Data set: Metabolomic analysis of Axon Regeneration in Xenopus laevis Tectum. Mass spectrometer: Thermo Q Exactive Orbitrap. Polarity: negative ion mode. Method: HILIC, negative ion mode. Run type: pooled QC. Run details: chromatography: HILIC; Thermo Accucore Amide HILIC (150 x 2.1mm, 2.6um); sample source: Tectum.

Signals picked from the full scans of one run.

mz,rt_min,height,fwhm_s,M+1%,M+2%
157.011,6.12,6.1e5,8,-,-
201.038,6.12,2.5e5,25,8,-
135.970,6.12,2.4e5,6,-,-
236.078,6.12,1.8e5,34,-,-
136.106,6.12,1.6e5,16,-,-
156.056,6.12,9.4e4,15,-,-
152.938,6.12,5.3e4,45,-,-
140.985,6.13,3.6e5,13,-,-
172.957,6.13,9.3e4,49,-,-
148.979,6.13,6.7e4,68,-,-
99.925,6.15,1.1e6,3,-,-
144.923,6.15,8.7e5,5,-,-
243.968,6.15,6.9e5,5,-,-
190.928,6.15,3.4e5,9,-,-
225.061,6.17,3.3e5,22,-,-
134.046,6.17,1.9e5,14,-,-
88.039,6.17,1.3e5,23,-,-
188.897,6.17,7.4e4,13,-,-
159.869,6.17,7.3e4,19,-,-
102.956,6.19,5.0e5,10,-,-
200.069,6.19,3.7e5,39,-,-
217.030,6.19,3.5e5,17,-,-
198.049,6.19,1.3e5,21,-,-
140.912,6.19,9.3e4,16,-,-
82.953,6.20,9.2e5,8,-,-
84.950,6.20,3.0e5,15,-,-
135.075,6.20,2.0e5,8,-,-
72.992,6.20,5.2e4,63,-,-
130.061,6.24,6.7e5,22,5,-
244.096,6.24,5.2e5,35,-,-
298.151,6.24,2.8e5,26,-,-
264.060,6.24,2.7e5,22,-,-
246.093,6.24,1.7e5,30,-,-
308.087,6.24,1.1e5,15,-,-
187.941,6.24,8.8e4,14,-,-
162.902,6.24,7.3e4,27,-,-
227.059,6.24,4.9e4,22,-,-
140.985,6.26,5.3e5,4,-,-
196.964,6.26,9.2e4,30,-,-
99.925,6.27,1.1e6,7,-,-
144.923,6.27,7.2e5,6,-,-
115.920,6.27,7.0e5,6,-,-
243.968,6.27,5.8e5,5,-,-
145.923,6.27,8.4e4,7,-,-
116.920,6.27,8.3e4,7,-,-
244.968,6.27,6.9e4,14,-,-
138.859,6.29,2.5e5,6,-,-
157.870,6.29,9.0e4,4,-,-
125.899,6.29,8.3e4,4,-,-
197.069,6.29,8.2e4,18,-,-
293.972,6.29,8.1e4,7,-,-
191.019,6.29,7.6e4,41,-,-
125.898,6.29,6.4e4,5,-,-
84.008,6.29,5.3e4,8,-,-
82.953,6.31,8.1e5,9,-,-
186.103,6.31,6.2e5,12,-,-
190.928,6.31,5.3e5,9,-,-
136.861,6.31,5.1e5,5,-,-
148.006,6.31,3.2e5,28,5,-
123.901,6.31,1.9e5,5,-,-
157.872,6.31,1.4e5,6,-,-
206.012,6.31,1.4e5,27,-,-
262.120,6.31,1.3e5,20,-,-
192.928,6.31,9.7e4,7,-,-
332.048,6.31,5.4e4,19,-,-
164.835,6.31,5.3e4,16,-,-
295.969,6.31,5.2e4,16,-,-
146.982,6.33,2.0e5,39,-,-
254.032,6.33,8.1e4,25,-,-
156.056,6.33,7.2e4,9,-,-
185.012,6.33,4.9e4,46,-,-
292.081,6.33,4.9e4,27,-,-
140.985,6.34,5.0e5,16,-,-
194.967,6.34,2.8e5,29,-,-
188.897,6.34,1.1e5,10,-,-
193.926,6.34,1.0e5,49,-,-
302.016,6.34,7.0e4,21,-,-
83.024,6.36,8.0e4,20,-,-
174.955,6.38,2.4e5,23,-,-
204.944,6.38,1.4e5,17,-,-
190.928,6.40,6.1e5,5,-,-
186.103,6.40,4.2e5,6,-,-
189.931,6.40,3.5e5,10,-,-
140.912,6.41,1.2e5,15,-,-
136.106,6.41,1.0e5,30,-,-
106.040,6.43,6.8e5,10,5,-
102.956,6.43,4.5e5,12,-,-
109.040,6.43,7.2e4,15,-,-
105.018,6.45,5.2e5,20,-,-
160.841,6.45,3.2e5,6,-,-
162.838,6.45,2.9e5,13,-,-
90.027,6.45,1.5e5,15,-,-
215.032,6.48,8.5e5,10,-,-
82.953,6.48,7.7e5,8,-,-
138.859,6.48,1.4e5,6,-,-
190.928,6.50,6.0e5,6,-,-
131.915,6.50,1.1e5,7,-,-
387.115,6.50,5.9e4,35,-,-
91.012,6.50,5.9e4,17,-,-
192.928,6.52,1.1e5,13,-,-
